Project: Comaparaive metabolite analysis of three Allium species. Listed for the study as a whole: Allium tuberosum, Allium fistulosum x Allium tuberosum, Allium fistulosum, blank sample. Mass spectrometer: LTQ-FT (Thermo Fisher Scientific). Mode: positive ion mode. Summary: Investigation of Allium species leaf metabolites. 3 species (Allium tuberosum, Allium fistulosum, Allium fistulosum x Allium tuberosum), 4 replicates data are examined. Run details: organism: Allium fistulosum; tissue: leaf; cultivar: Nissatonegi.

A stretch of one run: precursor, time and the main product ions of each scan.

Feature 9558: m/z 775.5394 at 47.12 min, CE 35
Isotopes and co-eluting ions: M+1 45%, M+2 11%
405.407 3
443.335 3
461.346 3
479.481 3
571.411 3
611.509 6
613.481 100
665.469 3
679.334 3
697.433 10
703.485 8
721.402 21
739.480 19
757.331 37

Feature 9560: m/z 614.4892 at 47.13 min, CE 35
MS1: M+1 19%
333.306 9
335.334 11
337.355 11
489.401 8
503.427 21
504.403 8
521.429 48
522.559 19
529.385 8
539.431 29
540.514 10
577.489 8
595.488 100
596.477 42

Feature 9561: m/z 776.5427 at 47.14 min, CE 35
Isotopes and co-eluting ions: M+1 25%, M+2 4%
267.037 15
281.155 39
355.082 18
371.034 24
428.949 34
444.901 21
502.818 51
612.882 24
613.545 100
614.614 86
739.621 36
740.599 71
757.408 22
758.313 36

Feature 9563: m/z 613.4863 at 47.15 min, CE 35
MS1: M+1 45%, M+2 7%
333.329 8
335.308 12
337.326 11
489.508 8
503.420 26
515.501 5
521.427 45
529.418 8
531.371 9
539.531 22
543.296 7
557.542 7
577.530 9
595.458 100

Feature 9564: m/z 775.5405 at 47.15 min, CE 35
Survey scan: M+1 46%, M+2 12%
405.191 5
479.372 4
595.462 5
611.635 5
613.460 100
625.465 3
637.577 5
655.433 5
679.540 4
697.479 4
703.708 4
721.490 18
739.473 17
757.294 40

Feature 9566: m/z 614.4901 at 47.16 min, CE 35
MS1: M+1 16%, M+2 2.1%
335.376 11
337.267 12
489.350 10
503.382 21
504.409 11
521.472 43
522.474 23
529.358 10
539.480 31
540.411 17
557.413 11
577.599 9
595.489 100
596.450 65

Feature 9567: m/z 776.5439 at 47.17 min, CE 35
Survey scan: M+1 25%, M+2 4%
281.066 38
341.088 21
355.078 13
371.173 14
429.007 28
445.066 13
502.796 41
613.471 78
614.538 100
702.117 19
722.668 14
740.027 50
740.726 41
758.411 28

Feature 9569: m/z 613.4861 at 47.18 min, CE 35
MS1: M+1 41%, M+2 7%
333.261 8
335.308 10
337.274 7
475.469 5
489.364 10
503.502 21
517.512 6
521.495 40
529.476 8
539.455 25
543.404 11
557.511 7
577.502 8
595.471 100

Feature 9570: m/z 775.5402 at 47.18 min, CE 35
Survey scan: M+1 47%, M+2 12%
335.316 6
405.249 5
443.427 6
595.424 5
611.372 6
612.976 11
613.593 100
655.518 5
679.451 5
697.526 8
703.474 11
721.410 23
739.523 28
757.296 56

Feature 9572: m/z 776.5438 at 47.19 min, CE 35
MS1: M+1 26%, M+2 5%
281.149 47
340.891 17
370.954 25
429.086 40
444.851 25
502.501 14
503.130 31
613.513 69
614.558 100
702.554 11
739.633 20
740.591 66
757.378 25
758.449 43

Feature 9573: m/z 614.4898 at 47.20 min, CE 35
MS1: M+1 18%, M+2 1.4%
333.266 9
335.379 10
337.330 10
489.363 16
503.376 21
504.496 12
521.409 51
522.360 27
539.480 30
540.451 15
543.433 9
557.605 11
595.458 100
596.551 57

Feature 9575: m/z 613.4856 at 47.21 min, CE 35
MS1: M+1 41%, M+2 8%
333.191 6
335.258 10
337.318 8
475.482 7
489.510 8
503.472 21
517.385 8
521.503 46
539.470 23
543.444 8
557.428 6
559.462 6
577.548 10
595.396 100

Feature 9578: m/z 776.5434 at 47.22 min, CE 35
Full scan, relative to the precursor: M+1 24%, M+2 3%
281.072 73
341.151 22
355.062 27
370.986 36
429.022 52
445.011 24
502.866 50
613.449 82
614.561 100
645.677 16
722.348 24
739.956 29
740.763 87
758.488 48

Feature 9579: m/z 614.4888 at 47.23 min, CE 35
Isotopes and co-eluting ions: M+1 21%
335.081 11
337.402 9
475.308 8
489.372 9
503.398 26
504.331 8
521.484 39
522.558 16
529.395 10
539.385 30
540.494 11
557.388 8
595.438 100
596.523 46

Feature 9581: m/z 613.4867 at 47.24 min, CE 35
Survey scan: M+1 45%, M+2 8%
261.145 6
317.265 5
333.313 6
335.344 8
337.348 7
489.411 13
503.396 21
521.460 41
529.449 8
539.517 24
543.467 9
557.427 11
577.520 7
595.482 100

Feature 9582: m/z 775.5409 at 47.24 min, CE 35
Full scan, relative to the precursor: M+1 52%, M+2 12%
335.314 7
405.139 6
557.504 4
611.498 7
613.435 100
649.570 4
655.466 5
679.353 4
697.316 10
702.086 3
703.453 7
721.537 13
739.464 25
757.329 43

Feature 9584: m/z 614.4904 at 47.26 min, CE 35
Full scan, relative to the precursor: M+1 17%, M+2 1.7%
335.309 10
337.363 10
489.405 12
503.395 21
504.479 10
521.482 50
522.475 20
529.496 7
539.440 30
540.455 12
543.392 8
557.453 8
595.431 100
596.434 43

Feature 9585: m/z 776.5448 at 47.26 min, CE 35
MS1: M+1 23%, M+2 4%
281.101 61
341.097 24
355.126 23
371.052 17
429.073 48
445.036 23
502.909 56
613.569 61
614.558 100
702.161 27
722.497 15
739.988 38
740.623 65
758.342 38

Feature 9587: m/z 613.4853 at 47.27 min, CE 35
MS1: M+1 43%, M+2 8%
333.269 6
335.275 12
337.236 9
475.409 6
489.415 12
503.334 19
517.463 8
521.379 39
529.409 6
539.462 24
543.413 7
557.504 8
577.492 7
595.480 100

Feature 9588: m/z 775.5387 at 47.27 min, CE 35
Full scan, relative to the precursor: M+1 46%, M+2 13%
335.237 5
369.276 4
405.184 5
479.501 4
595.447 4
611.668 6
613.551 100
655.645 6
679.259 5
697.371 6
703.709 4
721.532 16
739.464 30
757.311 54

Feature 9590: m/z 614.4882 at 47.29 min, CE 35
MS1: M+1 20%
335.352 10
337.252 9
475.381 8
489.450 11
503.442 20
504.419 12
521.438 45
522.529 22
539.418 25
540.469 13
557.471 10
577.413 8
595.434 100
596.431 53

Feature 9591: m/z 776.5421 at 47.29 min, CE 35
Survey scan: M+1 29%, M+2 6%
281.156 86
296.982 20
341.128 29
355.156 29
370.949 43
429.041 45
444.932 47
503.095 65
613.431 60
614.503 94
739.797 23
740.552 100
757.528 23
758.372 40

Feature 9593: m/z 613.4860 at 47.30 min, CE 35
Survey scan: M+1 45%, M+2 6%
335.402 8
337.377 15
475.243 6
489.356 11
491.441 6
503.304 22
517.520 12
521.454 45
529.445 6
539.420 27
543.402 10
557.572 10
577.523 8
595.418 100

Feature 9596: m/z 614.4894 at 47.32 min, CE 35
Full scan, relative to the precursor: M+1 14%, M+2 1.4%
335.319 8
337.282 9
489.356 11
503.392 21
504.496 8
517.381 8
521.452 47
522.479 23
539.407 26
540.384 13
557.384 9
577.563 8
595.464 100
596.447 44

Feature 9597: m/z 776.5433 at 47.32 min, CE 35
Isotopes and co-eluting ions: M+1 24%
267.093 29
281.136 100
355.124 18
371.135 27
429.000 39
444.925 37
502.800 57
518.907 19
613.601 83
614.631 78
739.757 41
740.556 97
757.747 22
758.580 37

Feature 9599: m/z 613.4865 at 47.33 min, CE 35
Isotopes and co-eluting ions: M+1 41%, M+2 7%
333.315 6
335.262 12
337.339 11
355.417 6
489.395 9
503.348 28
517.430 7
521.498 41
529.474 8
539.485 23
543.347 11
557.483 8
577.505 7
595.386 100

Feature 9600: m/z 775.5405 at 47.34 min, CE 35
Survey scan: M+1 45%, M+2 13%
335.295 7
387.222 5
405.298 9
479.274 4
611.537 7
613.495 100
625.719 4
679.389 5
697.417 7
701.895 5
703.332 7
721.381 8
739.380 27
757.366 48

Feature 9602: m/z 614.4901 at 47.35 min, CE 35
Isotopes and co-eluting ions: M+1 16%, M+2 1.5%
335.279 11
337.264 11
489.480 10
503.448 19
504.484 9
521.429 42
522.497 22
529.471 11
539.428 28
540.454 12
557.484 11
577.434 9
595.431 100
596.518 48

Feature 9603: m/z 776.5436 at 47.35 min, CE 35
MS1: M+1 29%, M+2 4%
267.057 12
280.984 79
297.037 21
340.986 24
355.172 24
370.890 56
428.972 50
444.780 42
502.916 64
613.573 48
614.549 60
739.656 21
740.565 100
758.565 43

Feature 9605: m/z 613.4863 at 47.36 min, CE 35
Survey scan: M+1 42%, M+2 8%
333.374 7
335.273 10
337.368 9
489.513 10
503.392 21
517.501 7
521.399 41
529.490 8
539.436 28
543.409 9
555.589 6
557.429 11
577.383 9
595.489 100
